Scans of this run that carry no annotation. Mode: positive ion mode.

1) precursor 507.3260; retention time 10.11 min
338.819;10  380.870;9  407.961;10  449.226;9  451.993;9  468.865;10  469.305;9  473.483;9  477.184;10  507.331;100

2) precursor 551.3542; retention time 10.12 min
126.061;3  127.036;3  214.115;3  218.076;6  301.839;3  320.825;3  393.965;4  425.220;5  465.248;7  551.355;100

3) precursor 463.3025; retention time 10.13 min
186.078;8  337.165;9  376.976;10  379.178;7  398.903;7  399.786;11  441.017;9  448.290;10  461.238;8  463.303;100

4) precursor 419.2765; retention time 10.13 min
149.027;8  152.075;10  234.855;8  268.966;8  286.874;8  334.914;9  350.934;11  379.868;11  379.896;8  419.275;100

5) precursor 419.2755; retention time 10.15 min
150.128;8  230.861;8  235.917;10  293.135;8  314.920;9  333.169;10  334.160;10  367.996;9  372.112;8  419.274;100

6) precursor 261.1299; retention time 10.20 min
101.948;5  163.987;7  168.067;6  175.965;5  203.140;6  217.193;6  245.096;7  249.145;7  259.280;21  261.130;100

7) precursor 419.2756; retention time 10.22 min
171.060;6  224.927;6  235.890;6  293.136;11  349.936;8  350.856;7  371.264;7  372.008;6  416.755;8  419.277;100

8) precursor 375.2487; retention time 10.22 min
167.008;10  194.998;12  219.911;10  245.115;9  289.144;11  316.809;12  326.129;9  332.892;11  341.116;13  375.249;100

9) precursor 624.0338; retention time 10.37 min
311.945;3  331.952;4  393.971;5  413.976;3  415.978;4  455.990;5  475.988;6  477.988;6  540.008;14  622.029;100

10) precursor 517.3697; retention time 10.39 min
132.980;10  200.965;12  266.875;7  323.915;8  348.392;8  382.464;9  417.482;9  432.929;13  514.813;8  517.370;100

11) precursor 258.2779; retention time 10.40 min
204.086;5  205.878;6  215.136;6  215.919;6  216.071;5  217.157;6  226.126;6  232.931;8  253.005;5  258.277;100

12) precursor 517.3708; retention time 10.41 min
207.174;10  260.958;11  286.931;9  324.894;9  402.887;9  436.061;12  444.933;9  456.217;9  515.523;11  517.369;100

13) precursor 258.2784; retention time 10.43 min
97.100;8  120.074;7  156.896;14  200.866;11  202.905;8  213.016;10  213.888;10  240.130;11  256.260;11  258.278;100

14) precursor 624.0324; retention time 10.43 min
331.957;5  351.954;7  353.956;5  393.969;10  395.956;5  455.984;10  477.987;9  540.008;15  558.015;9  622.027;100

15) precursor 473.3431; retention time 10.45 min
214.914;10  311.971;10  337.161;10  342.901;10  367.382;11  401.455;10  422.037;10  427.324;11  431.336;11  473.344;100

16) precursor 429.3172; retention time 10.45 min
128.958;12  213.051;9  282.977;10  313.206;13  364.906;9  384.907;10  386.401;10  426.756;11  427.104;11  429.318;100

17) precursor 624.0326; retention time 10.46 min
312.939;3  351.960;4  353.957;4  393.971;6  455.991;5  475.993;6  477.989;10  540.006;12  558.012;6  622.029;100

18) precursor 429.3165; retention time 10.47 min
173.005;7  218.191;6  220.960;9  226.952;9  339.266;8  383.181;7  389.192;8  399.225;9  408.459;7  429.316;100

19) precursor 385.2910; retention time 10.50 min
125.008;10  161.127;10  186.980;13  262.168;9  296.870;9  325.195;10  326.215;9  335.927;12  374.916;17  385.289;100

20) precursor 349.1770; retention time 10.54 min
165.115;9  184.072;13  194.114;19  267.099;9  288.315;9  303.182;13  307.833;10  316.756;12  333.277;8  349.177;100

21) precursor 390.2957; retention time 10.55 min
119.081;13  270.896;13  272.907;11  286.123;11  304.869;10  318.920;13  367.401;14  371.766;10  385.170;10  390.297;100

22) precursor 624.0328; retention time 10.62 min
331.953;6  413.976;5  455.982;8  475.993;4  477.990;9  478.980;3  540.006;16  541.004;4  558.013;4  622.028;100

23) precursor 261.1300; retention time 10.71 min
101.948;14  122.020;7  143.935;6  179.966;4  204.126;7  221.994;7  249.937;6  255.086;6  259.284;6  261.130;100

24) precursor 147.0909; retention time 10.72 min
103.949;26  104.006;29  106.004;51  112.955;41  122.016;28  123.965;33  124.015;34  131.061;28  135.104;100  147.088;29

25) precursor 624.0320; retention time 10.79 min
311.947;3  415.971;3  455.985;4  475.990;5  477.985;6  540.007;11  541.003;2  558.014;4  622.029;100  624.035;3

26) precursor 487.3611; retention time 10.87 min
163.109;13  371.249;16  392.265;11  415.038;14  416.893;13  442.870;10  471.403;11  484.810;12  485.310;10  487.361;100

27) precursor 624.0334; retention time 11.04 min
351.960;4  393.964;5  413.977;5  455.987;6  475.996;5  477.988;4  540.001;13  541.007;4  622.028;100  624.029;4

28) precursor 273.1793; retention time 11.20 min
103.073;8  128.118;7  161.090;7  212.206;8  215.109;7  229.213;14  230.219;36  247.225;10  248.227;11  273.179;100

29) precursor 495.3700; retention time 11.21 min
229.213;53  266.196;22  267.165;36  285.174;93  286.177;32  303.183;100  362.341;21  372.310;23  380.302;50  495.369;31

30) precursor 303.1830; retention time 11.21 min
105.066;52  121.099;55  201.157;58  251.178;52  257.228;100  278.715;56  285.179;88  285.220;54  300.737;60  303.187;98

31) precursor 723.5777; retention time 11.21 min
267.163;15  285.173;28  303.183;12  374.301;100  375.306;27  385.280;5  399.098;4  495.369;22  513.381;10  721.464;5

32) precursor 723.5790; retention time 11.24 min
267.166;26  285.173;17  303.187;33  374.305;100  375.309;29  376.315;11  495.374;46  513.382;13  543.491;12  721.495;18

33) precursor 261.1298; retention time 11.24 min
152.950;5  203.138;4  207.177;6  216.040;7  219.109;5  221.144;5  243.078;7  251.191;6  259.282;9  261.129;100

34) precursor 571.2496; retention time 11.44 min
429.338;9  481.677;10  510.266;13  525.238;15  531.260;100  532.261;28  533.261;12  543.259;11  561.267;18  571.246;44

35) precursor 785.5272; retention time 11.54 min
150.126;100  151.129;9  184.071;22  226.953;10  339.284;8  421.212;8  531.257;9  700.083;9  717.809;10  785.523;8

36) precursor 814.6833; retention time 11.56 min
125.000;13  184.073;100  270.922;12  349.995;10  415.858;10  531.257;16  676.339;12  742.313;10  748.818;11  810.536;10

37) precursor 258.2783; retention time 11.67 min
95.085;27  149.129;16  188.926;12  216.135;23  217.143;10  237.998;20  238.044;14  249.940;14  258.279;100

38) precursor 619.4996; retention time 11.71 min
331.950;30  351.961;49  373.960;31  393.963;31  415.970;49  455.986;57  475.992;62  477.989;61  540.006;100  558.013;54

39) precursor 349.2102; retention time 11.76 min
158.962;97  161.127;79  267.161;78  282.288;100  291.232;85  293.175;67  302.230;64  307.208;72  307.264;72  347.256;69

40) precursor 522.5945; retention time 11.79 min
107.971;15  239.157;18  243.131;14  268.813;12  320.878;14  347.794;14  376.312;13  455.843;13  493.919;13  522.598;100

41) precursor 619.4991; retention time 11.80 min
125.992;25  331.954;24  351.961;21  373.965;30  393.972;45  415.973;23  476.003;60  477.992;60  540.005;100  541.017;23

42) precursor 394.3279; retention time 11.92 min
134.022;10  259.950;9  266.121;9  338.270;11  350.942;9  353.343;9  365.211;11  367.168;10  392.296;12  394.326;100

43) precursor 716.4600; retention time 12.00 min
111.910;11  184.071;100  200.951;11  235.142;11  269.960;14  306.856;11  432.892;10  435.185;12  713.353;15  716.457;25

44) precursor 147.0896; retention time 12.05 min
106.064;12  121.969;13  123.965;18  124.016;10  131.961;10  132.068;11  132.073;10  134.096;23  135.105;100  136.106;11

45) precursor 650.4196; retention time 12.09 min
149.127;7  270.981;8  276.202;9  430.989;9  469.132;9  511.207;7  632.631;7  647.507;10  648.455;7  650.420;100

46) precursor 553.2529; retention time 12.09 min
135.002;8  173.078;7  185.885;8  252.264;15  322.266;7  369.881;8  419.191;14  536.502;10  551.631;17  553.256;100

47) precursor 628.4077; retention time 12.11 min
177.110;13  227.154;14  309.207;12  344.237;13  360.249;13  376.308;13  499.882;17  584.898;14  625.048;15  628.407;100

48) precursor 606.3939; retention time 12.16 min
128.949;9  221.153;7  270.974;7  361.251;9  422.234;8  566.717;10  586.541;7  603.884;7  603.948;7  606.393;100

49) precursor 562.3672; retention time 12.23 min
179.105;6  199.127;7  284.882;7  285.003;8  361.012;6  541.254;7  547.998;9  551.877;8  559.410;14  562.368;100

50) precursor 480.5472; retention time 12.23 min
163.150;12  182.942;13  226.189;10  228.226;14  268.294;11  291.800;10  309.995;11  345.922;13  381.322;12  480.547;100

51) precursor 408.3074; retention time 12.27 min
178.117;17  206.152;10  221.173;54  236.162;23  249.162;13  250.178;100  251.181;9  266.173;38  363.302;14  406.292;11

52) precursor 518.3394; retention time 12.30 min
109.113;13  190.926;12  225.265;12  515.386;30  515.844;13  515.876;12  516.368;30  516.401;18  516.834;15  518.339;100

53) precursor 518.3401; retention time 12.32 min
344.976;6  355.209;5  372.884;6  464.845;6  515.333;7  515.364;7  515.397;6  516.367;6  516.404;6  518.340;100

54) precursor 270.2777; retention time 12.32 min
125.095;9  131.087;7  158.960;7  182.160;5  211.213;8  230.224;10  231.197;7  254.241;9  270.280;100

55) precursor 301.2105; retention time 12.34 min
121.103;7  222.230;9  240.236;16  257.244;10  258.248;40  258.287;7  259.250;11  276.261;8  284.147;13  301.211;100

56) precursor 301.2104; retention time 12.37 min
90.910;6  111.118;9  115.962;7  159.115;6  231.025;6  257.249;10  258.250;24  259.255;6  275.253;6  301.212;100

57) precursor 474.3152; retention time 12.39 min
134.999;7  184.894;8  222.024;6  226.959;7  306.950;7  336.925;11  430.795;7  471.337;6  471.367;16  474.315;100

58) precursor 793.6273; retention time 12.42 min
150.088;13  164.102;22  165.121;13  206.156;15  221.174;23  236.162;33  250.173;34  362.301;24  408.308;100  409.315;25

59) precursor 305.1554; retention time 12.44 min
220.910;5  243.939;4  305.157;100

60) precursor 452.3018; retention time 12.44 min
167.003;11  314.836;10  323.228;16  337.846;12  408.822;12  428.873;12  449.192;10  450.390;10  450.691;10  452.305;100

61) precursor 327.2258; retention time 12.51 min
97.100;8  109.101;8  122.108;9  149.137;10  208.170;10  210.185;8  284.290;19  285.279;9  286.308;13  327.225;100

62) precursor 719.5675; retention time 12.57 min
158.960;10  184.073;100  200.951;18  240.137;10  308.293;12  576.541;13  577.551;21  578.558;10  663.477;11  719.577;10

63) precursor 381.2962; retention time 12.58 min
127.111;3  142.999;4  189.005;2  244.841;4  247.160;5  338.197;3  339.186;2  367.436;4  379.466;3  381.296;100

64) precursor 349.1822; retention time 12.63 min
156.886;11  184.072;13  309.204;10  322.917;10  326.191;8  331.232;7  347.331;4  349.183;100

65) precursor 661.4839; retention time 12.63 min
128.956;11  184.067;12  244.169;12  372.251;11  451.190;13  515.944;11  616.826;11  644.630;11  659.981;14  661.485;100

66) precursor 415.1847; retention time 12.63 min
107.969;8  116.051;8  132.994;9  172.115;21  184.079;13  184.887;9  227.073;8  300.160;8  396.407;9  415.188;100

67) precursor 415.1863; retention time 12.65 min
116.051;17  172.116;20  172.935;6  296.250;6  298.942;9  300.146;7  302.165;8  357.215;6  390.210;7  415.188;100

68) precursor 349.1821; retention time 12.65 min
135.003;12  151.098;10  197.983;12  216.136;12  291.270;6  345.709;7  347.172;7  347.294;5  349.182;100

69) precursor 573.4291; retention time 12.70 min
193.010;10  200.951;11  216.920;11  247.176;9  302.930;12  411.382;12  469.474;11  554.912;11  571.409;19  573.434;100

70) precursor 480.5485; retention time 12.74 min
135.003;7  242.292;9  243.283;9  264.274;7  321.146;9  325.318;7  413.965;7  427.267;8  441.310;9  480.550;100

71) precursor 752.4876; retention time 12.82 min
135.114;18  173.072;19  226.950;29  389.263;17  447.296;20  589.554;23  695.527;27  712.547;19  750.628;18  752.483;100

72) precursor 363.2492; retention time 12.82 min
139.003;5  184.075;6  184.891;8  226.951;6  251.124;14  264.273;6  338.852;6  361.149;5  361.274;7  363.250;100

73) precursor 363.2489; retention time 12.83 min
107.090;10  149.020;9  158.966;17  175.040;10  218.915;9  226.946;10  236.860;10  251.126;16  323.193;10  363.249;100

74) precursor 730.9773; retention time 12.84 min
102.065;12  184.073;76  247.242;12  307.297;18  589.548;37  591.571;14  592.574;17  592.804;17  727.542;13  730.975;100

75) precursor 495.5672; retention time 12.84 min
106.073;6  163.152;8  226.941;11  242.281;7  270.315;13  362.925;6  382.971;7  492.545;8  493.208;7  495.568;100

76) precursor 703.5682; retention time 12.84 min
166.058;10  184.073;100  186.040;9  282.271;10  363.252;14  374.801;9  563.532;27  564.548;10  699.959;13  703.573;63

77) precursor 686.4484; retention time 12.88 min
150.122;4  227.955;4  282.974;4  336.924;6  459.901;4  494.423;4  502.528;4  506.892;4  602.847;4  686.449;100

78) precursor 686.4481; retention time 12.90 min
304.042;4  346.801;3  412.852;3  483.339;3  530.937;4  620.384;3  667.384;3  683.964;5  684.503;4  686.450;100

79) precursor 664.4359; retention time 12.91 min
175.957;4  204.158;4  226.944;5  393.906;4  522.333;4  607.180;5  620.974;5  656.982;4  662.731;6  664.437;100

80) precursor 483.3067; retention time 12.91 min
217.102;8  270.974;7  345.157;6  347.784;6  443.235;6  443.386;6  445.446;6  480.549;28  481.552;50  483.309;100

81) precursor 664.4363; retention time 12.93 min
175.122;53  200.963;49  216.927;49  226.954;100  393.909;50  430.922;53  449.870;51  615.447;52  653.416;61  662.490;53

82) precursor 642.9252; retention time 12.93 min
136.115;53  150.135;54  161.120;85  226.958;100  265.960;54  288.178;67  370.312;59  402.814;52  547.244;65  640.456;57

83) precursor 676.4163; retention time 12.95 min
200.960;14  411.316;10  540.891;10  582.761;11  582.900;11  642.441;100  642.943;36  643.443;38  657.047;10  676.410;10

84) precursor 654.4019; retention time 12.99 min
150.130;23  226.952;20  236.159;17  284.920;23  620.417;100  620.765;16  620.918;98  621.424;29  621.918;27  622.958;17

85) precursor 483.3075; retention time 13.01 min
170.964;7  219.065;7  304.914;7  329.173;8  415.018;9  437.230;7  480.546;79  480.660;8  481.547;47  483.305;100

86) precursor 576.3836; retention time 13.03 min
150.130;2  173.078;3  177.110;2  200.948;2  226.183;2  336.318;2  439.263;2  555.132;2  573.494;2  576.383;100

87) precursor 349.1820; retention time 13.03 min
121.103;6  125.002;8  184.074;17  264.267;16  265.268;5  336.771;8  340.136;5  343.292;7  347.327;6  349.183;100

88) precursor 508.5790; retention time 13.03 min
155.139;9  166.998;9  184.888;9  222.882;9  272.970;9  295.141;9  295.292;9  371.161;9  468.452;11  508.580;100

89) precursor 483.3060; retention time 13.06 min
270.323;8  329.174;16  343.166;9  402.253;9  460.214;9  464.463;8  480.264;7  480.546;23  481.555;53  483.307;100

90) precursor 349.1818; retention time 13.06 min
149.086;6  184.069;9  264.269;15  333.289;5  347.261;4  347.294;3  349.184;100

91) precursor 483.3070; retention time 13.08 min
155.147;9  189.014;18  229.268;10  277.902;10  329.174;20  365.245;9  480.548;43  481.298;9  481.554;51  483.308;100

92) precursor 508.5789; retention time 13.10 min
107.963;6  155.136;5  243.939;5  254.270;7  256.307;6  265.953;6  270.315;11  505.389;9  506.562;6  508.581;100

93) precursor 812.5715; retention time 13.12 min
134.095;3  135.101;4  150.128;100  151.130;11  158.966;2  184.073;42  185.079;3  270.978;2  765.082;2  810.544;3

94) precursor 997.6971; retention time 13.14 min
135.001;10  150.128;11  270.976;10  320.860;17  334.223;11  349.910;10  523.839;10  725.548;14  775.582;11  997.697;100

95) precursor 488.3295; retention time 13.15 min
216.922;7  219.914;4  309.193;4  330.167;5  447.995;5  471.278;4  471.321;4  485.324;8  486.247;4  488.329;100

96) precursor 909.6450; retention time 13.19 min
185.037;3  284.925;5  353.922;3  362.935;4  392.884;3  544.529;4  685.422;3  708.922;3  907.674;3  909.650;100

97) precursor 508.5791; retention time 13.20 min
180.103;11  306.891;11  348.040;9  459.339;9  466.309;11  468.965;9  492.549;9  506.275;12  506.562;26  508.578;100

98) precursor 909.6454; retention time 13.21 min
135.005;9  193.082;8  226.952;20  265.959;8  362.921;8  497.380;9  583.013;8  655.642;10  777.818;10  909.644;100

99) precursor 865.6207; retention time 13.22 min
150.128;5  158.960;4  201.074;6  269.006;5  453.236;10  685.431;5  725.552;8  726.567;5  730.966;6  865.621;100

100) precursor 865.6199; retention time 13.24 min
150.130;5  226.950;4  324.292;4  360.340;4  393.295;10  394.301;7  494.566;5  495.302;15  687.441;5  865.624;100

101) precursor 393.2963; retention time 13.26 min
47.937;3  121.028;3  149.022;41  165.039;3  167.031;6  193.193;3  261.148;3  279.154;3  350.011;3  393.297;100

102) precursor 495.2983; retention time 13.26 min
158.964;6  204.960;2  226.954;4  270.311;8  360.324;8  361.324;4  408.790;2  422.230;2  456.205;3  495.299;100

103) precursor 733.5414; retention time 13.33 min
150.125;26  150.147;7  184.072;9  270.980;7  409.168;6  590.560;8  688.449;10  729.625;6  730.583;7  733.541;100

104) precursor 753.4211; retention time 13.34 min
226.951;12  422.765;10  685.434;100  686.434;34  687.436;15  689.496;15  689.513;11  750.531;27  751.538;13  753.426;18

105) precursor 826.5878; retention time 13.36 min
146.984;11  150.127;23  158.967;12  161.109;12  164.143;100  165.146;33  252.265;10  352.911;12  686.442;12  687.437;15

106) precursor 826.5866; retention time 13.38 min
135.111;7  161.106;11  162.127;11  164.142;100  165.146;15  166.148;7  184.075;12  200.954;9  242.936;7  693.895;7

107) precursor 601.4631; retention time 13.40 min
197.088;5  200.946;5  226.949;10  241.100;5  362.935;5  565.392;5  569.721;5  599.379;5  599.525;5  601.464;100

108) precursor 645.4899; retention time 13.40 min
150.130;11  265.966;13  299.121;11  317.213;11  319.208;12  373.277;12  445.320;14  604.393;11  643.519;15  645.493;100

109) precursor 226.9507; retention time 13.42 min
90.977;85  138.145;98  139.148;84  143.962;100  145.931;74  158.962;85  167.075;90  170.083;64  171.089;74  185.126;97

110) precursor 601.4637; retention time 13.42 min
129.991;9  135.010;10  150.120;9  200.947;18  201.957;10  217.187;9  226.952;16  362.944;11  396.914;11  601.464;100

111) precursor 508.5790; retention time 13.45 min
229.280;5  256.266;5  256.298;5  270.310;8  284.306;5  303.883;6  370.915;5  444.132;5  506.565;7  508.580;100

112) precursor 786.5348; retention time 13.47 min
122.096;18  124.096;21  150.125;30  184.069;30  336.161;17  651.876;17  663.446;28  783.563;19  784.649;19  786.537;100

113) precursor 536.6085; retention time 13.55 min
150.130;15  151.137;15  184.891;13  187.918;14  200.953;15  226.956;18  284.300;13  312.323;16  404.919;16  536.611;100

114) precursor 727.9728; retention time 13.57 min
150.124;11  542.489;13  589.560;12  666.495;10  667.474;11  685.439;100  686.440;36  687.439;10  725.554;19  727.974;42

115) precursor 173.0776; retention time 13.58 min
125.037;7  131.055;9  135.106;6  145.079;7  159.102;6  160.100;8  171.094;8  173.077;100

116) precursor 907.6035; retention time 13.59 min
134.998;3  216.917;3  226.951;7  284.902;3  362.923;3  465.296;100  466.301;31  466.525;5  467.301;4  907.603;10

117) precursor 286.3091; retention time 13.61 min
171.120;6  182.958;5  216.923;13  217.106;8  217.918;6  218.103;8  239.147;6  240.149;7  284.294;12  286.308;100

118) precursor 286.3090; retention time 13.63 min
150.933;8  156.040;9  192.872;8  195.128;6  216.924;10  217.108;10  284.264;8  284.297;11  284.333;15  286.307;100

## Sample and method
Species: Streptococcus pneumoniae
MS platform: maXis
Material: biofilm extract
Project: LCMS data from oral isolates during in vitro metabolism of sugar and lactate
